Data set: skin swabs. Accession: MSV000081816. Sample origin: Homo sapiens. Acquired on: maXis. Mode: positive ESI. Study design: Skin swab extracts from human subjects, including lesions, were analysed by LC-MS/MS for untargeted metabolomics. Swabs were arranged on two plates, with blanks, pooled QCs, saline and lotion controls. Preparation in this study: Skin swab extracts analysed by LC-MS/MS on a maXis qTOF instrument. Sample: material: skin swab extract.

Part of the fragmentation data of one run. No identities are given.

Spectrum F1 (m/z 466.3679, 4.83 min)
99.0432;2|101.0567;3|103.0683;2|129.0516;2|168.1016;2|199.9406;2|220.1576;3|226.2478;4|271.1319;2|286.2742;13|287.2761;3|289.1861;2|298.1889;3|318.2061;2|374.3224;7|375.3231;2|405.3030;4|448.3685;3|450.2610;2|464.3403;2|464.3948;5|466.3724;100

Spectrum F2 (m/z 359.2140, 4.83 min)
163.0695;5|189.0403;7|192.0667;5|195.0880;7|226.2158;21|238.1816;6|254.2400;22|254.2870;6|255.2498;5|267.1694;4|295.1324;3|315.1654;3|319.2209;4|319.7174;2|337.1169;3|339.2043;4|340.2419;4|341.2172;8|357.2001;100|357.2626;4|357.3229;3|359.2127;60

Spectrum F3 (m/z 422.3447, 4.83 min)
101.0580;8|215.1230;7|242.2403;4|250.1570;5|257.1834;4|271.1338;5|305.1668;4|329.1978;4|362.1943;5|374.3237;15|376.1483;5|391.2011;5|400.1904;4|403.1954;4|404.3327;5|405.2208;4|405.2881;4|405.3448;4|420.2547;7|420.2687;7|420.7806;6|422.3483;100

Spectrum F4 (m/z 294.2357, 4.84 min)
93.0693;18|135.1148;5|165.0520;9|173.1284;9|183.0632;9|185.1169;5|215.1376;5|277.2188;13|294.2394;100

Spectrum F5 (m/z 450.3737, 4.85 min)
131.0811;3|206.0565;2|220.0944;3|241.0889;3|247.0800;2|248.1399;2|256.2603;12|257.2645;5|281.1905;2|300.2866;20|301.2705;3|301.2903;5|304.2507;2|372.1058;2|388.3448;6|389.3431;2|393.1584;2|413.1845;2|425.1865;3|431.3138;2|432.3621;3|450.3770;100

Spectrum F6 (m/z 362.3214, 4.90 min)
135.0792;2|212.2034;2|212.2347;34|213.2404;6|214.2723;1|222.1891;1|226.2136;1|228.9183;1|237.1756;1|256.2556;2|275.2014;1|279.2321;1|309.1970;1|317.1408;1|325.1241;1|342.2493;1|359.3149;1|362.3246;100

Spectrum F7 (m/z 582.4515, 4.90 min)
89.0576;1|97.0626;2|133.0829;1|138.0877;1|188.0992;2|213.1098;1|221.1383;2|238.2501;2|240.2651;3|256.2614;4|300.2884;5|344.3156;4|388.3391;19|389.3427;4|432.3652;9|433.3684;4|476.4078;2|506.7949;1|520.4147;2|521.4268;2|580.3207;2|582.4567;100

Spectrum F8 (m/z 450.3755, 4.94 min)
103.0729;1|131.0689;1|177.1145;1|199.0433;1|201.1245;1|212.1180;1|212.2359;31|213.2400;9|213.2689;1|223.1662;1|229.1333;1|249.2166;1|256.2597;3|263.1903;1|293.1629;1|297.1399;1|365.2338;1|375.2104;1|406.3251;1|422.1679;1|433.2700;1|450.3760;100

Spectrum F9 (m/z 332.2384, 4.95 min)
113.0965;34|121.0641;51|137.0583;34|159.1205;31|173.1292;34|179.1066;34|188.1290;100|189.1325;44|189.1667;37|191.1380;48|229.1969;38|241.1954;59|245.1925;38|253.2001;55|254.9985;35|267.1691;43|285.1907;54|287.1538;46|287.1991;57|297.2404;38|309.0556;42|315.1944;50

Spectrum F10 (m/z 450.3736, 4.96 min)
103.0718;1|133.0841;3|171.1284;2|179.1455;1|183.1771;1|212.2339;24|213.2367;5|223.1656;1|230.2494;1|278.2327;1|309.2151;1|345.3333;1|353.0916;1|397.1898;1|397.2207;1|406.3033;1|413.3086;2|431.2981;2|434.1898;1|448.2256;1|448.3698;1|450.3772;100

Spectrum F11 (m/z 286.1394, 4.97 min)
97.0614;2|135.0414;3|143.0464;4|151.0063;3|155.9799;3|171.0457;9|175.0944;4|183.1725;3|201.0248;3|201.0536;64|202.0544;6|227.1422;4|232.1272;4|240.2283;8|247.1665;5|260.9298;2|263.3202;2|267.1938;5|269.1703;2|270.2331;2|270.2827;3|286.1429;100

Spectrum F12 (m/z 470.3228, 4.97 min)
103.0375;48|133.0826;33|142.9424;33|147.0954;32|171.1374;100|172.1412;66|180.9513;47|200.0950;33|207.1737;55|228.1831;28|243.9095;35|247.0879;36|247.1287;35|250.1813;31|262.8869;38|277.1696;36|294.9828;41|341.7061;48|409.3485;36|420.0169;43|434.1276;32|451.2663;32

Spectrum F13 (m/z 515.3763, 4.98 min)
85.0602;5|106.0588;5|171.1374;32|177.1088;6|212.2358;5|230.2478;100|231.2517;26|232.8370;7|247.0975;4|258.0380;5|276.8732;7|319.2549;5|327.1991;5|398.2372;6|400.2603;5|453.3065;5|476.0469;4|497.3392;11|499.3205;8|500.3197;6|506.2854;5|513.2985;11

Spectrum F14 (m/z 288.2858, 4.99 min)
85.0944;2|102.0883;2|107.0846;2|151.1426;2|175.1430;1|177.9635;2|186.0010;2|193.1950;2|202.0542;3|203.0557;1|205.1885;2|212.0546;2|223.1528;1|225.1569;2|230.2460;12|270.1837;2|270.2729;2|271.2795;2|272.2910;1|286.1461;5|286.2933;2|288.2863;100

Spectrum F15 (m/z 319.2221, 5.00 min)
107.0853;18|109.0980;17|139.0589;27|157.1035;27|171.1033;18|173.1273;41|185.1285;47|191.1456;28|201.1581;35|205.1217;21|215.1763;22|217.1175;33|230.2431;17|243.2107;20|257.1910;18|257.2104;17|257.2801;27|272.2060;46|273.2226;100|301.2211;43|317.2075;97|319.2245;99

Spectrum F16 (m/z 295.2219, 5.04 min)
93.0665;18|99.0784;28|105.0706;18|109.0996;17|121.0985;17|125.0932;21|131.0832;14|139.1159;17|151.1108;16|161.1279;18|163.1104;25|171.0977;16|172.1033;14|177.1188;15|189.1090;33|190.1189;18|197.1289;16|276.1562;16|277.1271;15|277.2131;100|278.2228;27|295.2243;28

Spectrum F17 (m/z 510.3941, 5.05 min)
103.0415;9|117.0882;7|159.1092;10|161.1284;7|173.0665;9|221.1323;7|238.2183;8|249.1778;8|264.1876;11|281.0974;8|286.2731;7|315.2414;10|323.0851;10|374.3326;17|395.2074;7|407.3238;8|425.0382;10|435.2226;8|439.2454;9|472.3507;11|508.7686;8|510.3977;100

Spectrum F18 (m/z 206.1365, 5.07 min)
76.0729;12|87.0433;16|102.0588;24|170.1131;9|188.1093;7|188.1305;16|190.0915;7|190.1336;8|206.1335;100

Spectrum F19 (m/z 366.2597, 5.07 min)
89.0560;22|107.0874;15|144.1016;12|177.1178;13|189.1643;13|198.2150;13|210.1095;11|228.9957;14|235.1292;15|235.1829;12|253.0605;13|287.1561;15|287.1963;10|304.0141;11|304.2391;10|309.1374;10|330.1800;10|333.2180;15|348.2559;29|349.1771;14|349.2582;24|366.2602;100

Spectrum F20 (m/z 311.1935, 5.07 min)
93.0679;12|98.9809;46|99.1386;4|113.0601;10|121.1049;13|124.0097;11|125.0919;11|133.1003;7|137.0900;6|142.9284;8|143.0099;100|144.0090;11|187.1105;10|219.1401;8|237.1097;5|249.1239;5|255.2042;10|268.0942;7|277.1639;6|277.2139;11|292.0739;8|293.2059;13

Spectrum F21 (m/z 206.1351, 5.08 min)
85.0740;7|161.1332;7|170.1123;5|187.1503;4|188.1281;23|206.1385;100

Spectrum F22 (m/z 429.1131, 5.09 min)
136.9207;9|166.0843;5|172.9416;8|193.0465;39|233.1156;5|262.9477;5|268.7166;5|281.0970;5|297.0350;7|305.1113;14|323.1206;12|341.0677;8|341.1266;17|342.0666;7|359.0751;8|359.1653;6|364.1427;21|365.3409;5|385.0883;50|386.0956;19|403.1034;13|429.1151;100

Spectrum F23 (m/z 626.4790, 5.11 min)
101.0609;2|133.0815;3|159.0763;2|177.1105;4|185.0417;2|189.1477;3|190.1433;2|281.1042;2|283.1779;2|359.2175;9|360.2244;2|388.3430;8|389.3475;3|432.3669;7|433.3781;3|433.4280;2|476.3952;13|476.4563;2|564.4503;3|623.0242;2|624.0402;2|626.4833;100

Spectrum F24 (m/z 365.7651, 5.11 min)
89.0574;28|95.0856;30|157.9856;28|210.2155;31|223.1875;41|227.0508;27|254.2409;25|259.2028;25|268.7047;30|271.1660;26|272.2518;67|277.7047;38|290.1986;29|304.2483;45|312.7388;32|313.2346;32|319.2212;31|321.2013;32|327.2246;27|348.2740;100|360.3199;26|362.2873;88

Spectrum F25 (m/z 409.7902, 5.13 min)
89.0586;100|112.0745;18|133.0836;53|141.1261;21|161.1199;16|173.0249;16|213.1611;17|216.1965;17|238.1595;21|272.1980;22|283.2243;20|291.2308;22|292.2123;17|299.7346;17|304.2563;20|318.2633;26|349.2649;18|363.2885;27|371.2318;16|388.2918;20|407.2585;18|409.7922;53

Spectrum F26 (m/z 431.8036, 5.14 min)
109.0596;35|133.0643;74|133.0871;72|171.1085;34|209.1866;33|213.1304;35|219.1032;41|225.1921;33|241.1550;39|272.2513;50|278.2125;39|303.2278;64|303.3091;35|309.1839;38|323.1158;38|327.2017;35|335.2828;75|341.1301;37|364.1501;100|428.2643;34|429.2991;63|431.8060;53

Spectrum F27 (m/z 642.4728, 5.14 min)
87.0429;23|177.1049;15|193.0505;23|199.1276;9|222.1351;11|237.1284;9|238.0820;11|274.1436;9|325.1260;14|334.2125;11|376.2101;15|393.1334;10|409.1357;9|418.3446;9|419.3602;9|449.3551;11|459.2694;10|462.3762;11|508.2750;11|608.4274;11|640.4516;19|642.4773;100

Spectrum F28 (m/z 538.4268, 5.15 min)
100.0460;4|101.0610;6|125.0921;3|141.0894;4|142.1163;3|147.1035;3|177.1273;3|193.0502;4|203.1550;4|205.1450;3|212.2350;21|221.1284;4|230.2432;5|234.1305;3|237.2015;3|249.1205;3|254.2440;4|256.2606;7|297.2216;3|341.2017;4|536.3847;4|538.4329;100

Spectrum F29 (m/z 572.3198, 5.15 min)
120.9556;13|121.9584;7|133.0893;17|144.0672;9|147.1000;8|161.1213;8|177.1083;7|185.1309;6|193.0525;6|223.1490;7|230.2443;10|234.1843;7|289.1418;100|290.1505;10|302.0791;8|330.1678;27|352.2335;6|450.3806;10|459.2682;9|494.4116;12|495.4182;10|496.4008;6

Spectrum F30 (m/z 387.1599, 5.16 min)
99.0714;10|133.0588;10|133.0859;23|136.9204;9|154.9280;17|155.1049;9|172.9450;13|193.0440;9|193.1222;8|223.0970;9|243.1579;9|261.1252;10|269.1974;10|305.1059;16|323.1066;11|333.2086;9|341.1323;100|343.2570;9|359.1496;11|360.1419;14|364.1424;23|368.2883;9

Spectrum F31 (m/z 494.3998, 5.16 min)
133.0880;26|159.0796;10|165.0931;10|168.1106;10|175.1450;11|177.1205;12|193.1370;14|211.0641;11|212.2360;32|213.2379;21|215.1034;10|221.1307;10|225.1049;14|231.2471;10|233.1808;10|335.2926;13|369.1977;10|395.2579;15|433.2592;10|457.3201;10|492.3948;13|494.4006;100

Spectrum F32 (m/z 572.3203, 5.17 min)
89.0544;5|120.9542;35|131.0686;6|133.0831;11|147.1218;5|191.1414;6|212.2391;13|222.1388;7|225.1090;6|279.1864;6|289.1414;100|289.2147;7|290.1429;8|317.2066;14|330.1720;12|372.2281;8|416.2602;6|450.3786;8|494.4027;69|495.4117;18|527.3491;6|570.3956;8

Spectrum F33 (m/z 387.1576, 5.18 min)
136.9162;35|154.9285;23|162.0759;25|201.1612;26|222.0752;29|232.0738;23|255.1797;32|265.1401;31|305.1042;21|306.1090;30|323.1181;60|325.1076;23|327.2155;23|341.0700;33|341.1341;100|346.1274;21|349.2005;22|353.3075;21|364.1449;55|369.2921;26|371.2943;24|377.1551;34

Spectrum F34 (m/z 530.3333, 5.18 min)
101.0608;5|102.0640;7|125.0910;6|133.0804;5|173.1104;5|177.1125;9|191.1319;7|205.1393;9|212.2353;13|231.2505;5|246.2093;6|248.0859;7|266.1053;16|317.2034;8|356.2080;7|371.2348;6|406.3117;6|406.3554;19|450.3747;100|451.3752;23|527.2947;5|530.3259;5

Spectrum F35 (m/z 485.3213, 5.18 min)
89.0571;9|101.0561;8|103.0739;9|109.0988;10|114.0907;9|117.0920;12|133.0808;15|147.0987;23|195.1078;10|199.1489;17|211.1959;9|212.2039;9|212.2328;28|233.0755;10|236.0638;10|254.1405;12|306.1818;12|327.2015;10|397.2582;10|406.3497;100|407.3513;17|485.3254;58

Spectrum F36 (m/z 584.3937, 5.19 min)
125.0594;14|139.0708;16|147.1011;13|205.1406;20|206.0494;13|221.1409;14|230.2440;19|239.1402;23|251.1795;13|284.1891;100|285.2000;15|288.1681;12|301.2151;17|307.2030;13|313.1898;14|317.2166;23|318.1652;15|321.1822;17|385.2163;14|421.2357;20|464.3097;14|582.4556;24

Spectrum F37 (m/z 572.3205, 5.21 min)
105.0659;5|120.9542;12|125.0952;5|147.0978;13|177.1110;15|186.1082;6|212.2365;24|230.2389;6|289.1426;100|289.3631;6|290.1490;20|291.1422;7|303.9716;5|330.1639;12|355.2277;7|363.0763;5|371.2246;5|385.0870;6|471.2986;6|494.4071;78|495.4037;16|509.2893;6

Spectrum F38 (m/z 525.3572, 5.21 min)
89.0591;15|100.0826;8|101.0584;100|102.0601;11|103.0738;13|131.0640;8|133.0836;18|173.0743;8|175.1343;14|177.1094;10|193.0527;9|193.1570;8|209.1485;8|217.1491;9|275.1837;19|299.1887;8|327.2015;14|328.2343;8|338.2501;8|417.1983;8|449.2592;9|525.3574;12

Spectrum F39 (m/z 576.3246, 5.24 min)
89.0583;28|103.0709;20|107.0802;21|119.0821;53|120.0862;25|133.0856;31|212.2333;21|231.2445;20|289.2113;23|309.2360;22|311.1251;100|312.1244;32|334.2147;21|403.2396;20|442.2631;20|494.4022;32|495.4150;58|498.2100;27|531.2748;53|533.2861;20|574.3416;24|576.3289;58

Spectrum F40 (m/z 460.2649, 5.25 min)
91.0530;9|103.0713;10|115.0753;9|119.0847;100|120.0897;18|133.0823;10|135.0779;14|161.1179;9|174.0877;8|177.1132;10|213.1609;8|229.2234;8|268.2250;12|281.1351;16|341.2675;9|379.3013;19|380.2964;8|415.2122;41|416.2116;12|417.2167;8|443.2669;12|458.2964;8

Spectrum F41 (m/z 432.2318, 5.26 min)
85.0625;49|119.0817;82|125.0912;31|149.1310;58|177.1060;55|199.1463;32|213.1713;31|219.1312;31|231.2104;36|247.1762;34|274.2147;40|281.1335;46|284.2477;34|285.0805;39|327.1997;32|364.1468;64|387.1575;43|398.2706;32|412.1802;33|415.2116;45|415.2852;100|416.2870;43

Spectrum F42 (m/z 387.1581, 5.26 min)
107.0877;26|136.9261;20|151.1145;23|155.1427;19|162.0955;24|174.9441;22|227.1594;29|293.2074;23|305.1092;100|312.7130;27|321.1419;20|323.1210;50|341.1247;72|346.1414;39|361.2067;23|364.1551;61|365.1656;28|366.1415;26|369.2304;27|377.1589;19|382.1389;27|387.1584;29

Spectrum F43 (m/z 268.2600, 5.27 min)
83.0830;84|123.0991;70|169.0938;45|187.1044;43|195.1170;70|215.0379;100|227.1048;57|227.1428;47|249.1907;76|250.0188;39|250.1920;43|251.1937;52|256.8480;11

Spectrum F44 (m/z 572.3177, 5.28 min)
89.0580;10|89.0836;5|103.0736;6|107.0668;5|120.9531;14|133.0837;5|165.0879;5|167.1105;6|178.1150;10|206.0554;10|221.1340;12|289.1434;100|290.1451;17|306.1681;5|330.1680;22|331.1673;6|353.2191;9|365.2416;6|369.1611;5|459.2818;7|495.4115;6|537.3064;5

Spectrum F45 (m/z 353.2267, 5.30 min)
85.0284;5|105.0661;5|107.0822;11|129.1252;7|131.0816;6|167.1052;100|167.1491;5|168.1070;12|182.1854;6|185.1330;5|201.1647;5|210.1363;5|259.2148;5|289.2174;7|301.2196;9|307.2259;16|308.2300;8|311.1316;8|319.2291;6|335.2180;15|336.2203;8|337.2566;8

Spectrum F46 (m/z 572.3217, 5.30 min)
120.9547;8|131.0724;4|189.1330;5|193.0554;5|203.1799;4|252.7655;5|283.1661;5|289.1410;100|290.1405;11|291.1446;6|302.0760;13|304.1893;5|318.2022;4|330.1673;10|331.1689;6|371.2246;5|379.1664;4|385.2117;4|417.1981;4|420.3464;5|531.3432;4|570.4099;4

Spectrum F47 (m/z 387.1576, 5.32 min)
87.0479;22|89.0570;32|109.1000;18|136.1144;17|136.9185;32|151.1156;15|155.9374;14|176.1592;18|203.1721;15|211.1776;13|241.1331;13|283.1689;14|283.2083;13|305.1101;30|308.8458;14|313.2424;16|325.1148;14|341.1250;100|342.1288;17|359.1238;14|364.1461;44|365.1527;17

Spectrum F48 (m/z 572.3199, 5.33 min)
97.0639;10|120.9517;29|131.1105;10|163.1160;8|185.1522;8|187.1145;12|193.0466;9|221.1354;13|226.2191;10|227.1979;9|239.1452;15|246.2324;12|265.1633;17|277.1284;9|289.0343;10|289.1425;100|291.1477;10|304.1873;17|305.1924;10|325.1893;11|386.8448;11|557.3464;8

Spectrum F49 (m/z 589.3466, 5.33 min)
133.0833;25|143.0398;17|177.1127;11|207.1016;11|244.2262;100|283.1761;15|289.1407;68|290.1465;26|301.2234;11|306.1705;10|321.1099;16|321.1763;18|330.1701;12|345.2066;16|348.2201;18|394.1904;16|469.2619;11|510.4218;15|518.2393;10|549.3411;12|555.3008;18|569.2676;12

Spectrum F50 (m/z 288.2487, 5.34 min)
95.0828;1|97.0949;1|106.0838;13|120.9562;2|226.2140;100|227.2188;19|244.2238;2|288.2514;54

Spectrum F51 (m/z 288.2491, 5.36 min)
97.0611;2|106.0844;22|120.9523;7|157.0971;3|163.1045;3|183.1551;3|184.1066;3|202.0892;4|213.1296;3|225.8392;1|226.2150;100|227.0073;1|227.2136;8|228.1439;3|231.1357;3|241.1140;7|243.1686;2|244.1470;3|251.1920;4|269.1838;2|271.1696;5|288.2512;42

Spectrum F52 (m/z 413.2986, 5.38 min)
110.0994;76|119.0834;55|147.1026;62|147.1406;61|148.1136;71|161.1267;55|173.1302;57|175.1447;100|181.1122;69|181.9786;50|191.1423;54|197.1326;56|200.1467;52|211.1410;64|237.1486;62|299.2308;59|333.2047;53|335.2198;98|343.1585;54|389.2064;92|395.2896;64|411.3281;69

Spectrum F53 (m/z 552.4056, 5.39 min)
103.0726;8|121.0637;7|131.1025;7|205.1362;9|237.1713;8|247.1472;7|270.2477;14|280.9864;7|302.0855;7|314.2604;18|315.2748;7|340.2515;7|342.1629;9|358.2959;100|359.2917;12|402.3210;89|403.3240;19|446.3512;28|447.3541;17|534.4077;13|549.8156;7|552.4045;46

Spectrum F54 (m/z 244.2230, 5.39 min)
113.0926;9|138.0635;11|183.1681;3|189.1655;8|212.2097;11|227.2104;11|242.2678;15|244.2234;100

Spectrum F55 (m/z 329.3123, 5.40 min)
85.0999;11|91.0519;10|106.0725;9|125.0920;11|139.1082;8|177.1642;7|189.0691;7|213.1279;8|213.1612;9|223.1128;10|226.2173;7|237.1414;8|268.2615;100|269.2644;44|283.1650;8|289.1422;8|295.2368;9|309.2360;8|311.1609;15|311.2275;7|312.1968;8|329.3098;79

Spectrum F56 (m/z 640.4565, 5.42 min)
134.0908;20|161.0800;18|177.1086;22|189.1111;16|206.0589;16|226.2143;100|228.0786;19|250.1671;24|251.2048;20|281.1828;18|328.2053;17|336.2680;17|358.2863;22|377.1880;19|404.3175;21|446.3391;48|486.3414;17|490.3607;34|596.4369;22|597.2461;16|611.9494;18|640.4645;95

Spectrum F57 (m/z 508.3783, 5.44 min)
89.0600;5|129.0941;3|133.0894;3|143.1010;3|173.1319;3|177.1085;3|184.0712;3|194.1111;3|217.0993;3|226.2127;100|227.2168;18|228.2239;3|326.2155;6|358.2869;5|402.3610;3|419.2688;3|464.3542;31|465.3501;8|471.3342;3|490.3695;3|490.4528;3|508.3849;49

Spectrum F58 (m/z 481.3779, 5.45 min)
89.0573;8|135.1151;5|144.1107;4|147.0987;4|150.9653;3|154.0950;3|203.1059;3|226.1555;3|226.2160;75|227.2171;7|227.2441;4|254.1388;4|267.1707;3|282.1897;4|293.1870;3|446.2903;4|464.3560;100|465.3598;13|466.3396;3|478.3311;4|478.3823;4|479.2901;4

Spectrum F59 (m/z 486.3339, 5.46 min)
89.0617;46|133.0815;77|143.1034;46|148.1025;50|154.9351;47|173.1275;50|187.1474;100|191.1298;59|192.1490;53|205.1620;46|206.0552;51|235.1502;62|313.1832;56|393.3067;62|393.3457;51|411.3226;54|439.3108;49|452.3109;60|455.3058;49|457.3315;61|469.3434;60|484.2827;52

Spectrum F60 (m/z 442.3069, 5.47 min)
88.0393;27|105.0723;30|112.9647;28|113.9574;30|120.0572;26|200.1624;31|211.9349;21|231.2117;22|241.1194;26|252.1801;31|253.1961;21|281.1993;30|359.2125;21|380.1180;100|381.2885;27|395.2847;25|403.1333;30|417.1674;26|419.7744;22|421.1543;24|427.2789;21|440.3321;32

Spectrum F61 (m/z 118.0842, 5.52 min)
118.0622;11|118.0849;100

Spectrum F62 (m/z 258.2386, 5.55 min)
76.0732;10|95.0875;14|149.0444;11|170.9148;9|176.1529;10|212.2048;11|230.1613;11|239.1863;8|240.2333;15|256.1953;2|258.2389;100

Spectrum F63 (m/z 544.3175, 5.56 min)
89.0548;9|133.0837;9|149.1079;8|191.1294;7|209.1553;8|228.1181;100|231.0343;10|247.1473;7|253.1896;8|291.1350;8|305.2052;7|319.2252;8|339.2024;12|340.2527;7|394.2260;7|429.2503;9|500.3675;8|506.0602;8|522.7589;8|522.9971;7|533.3668;11|542.3221;15
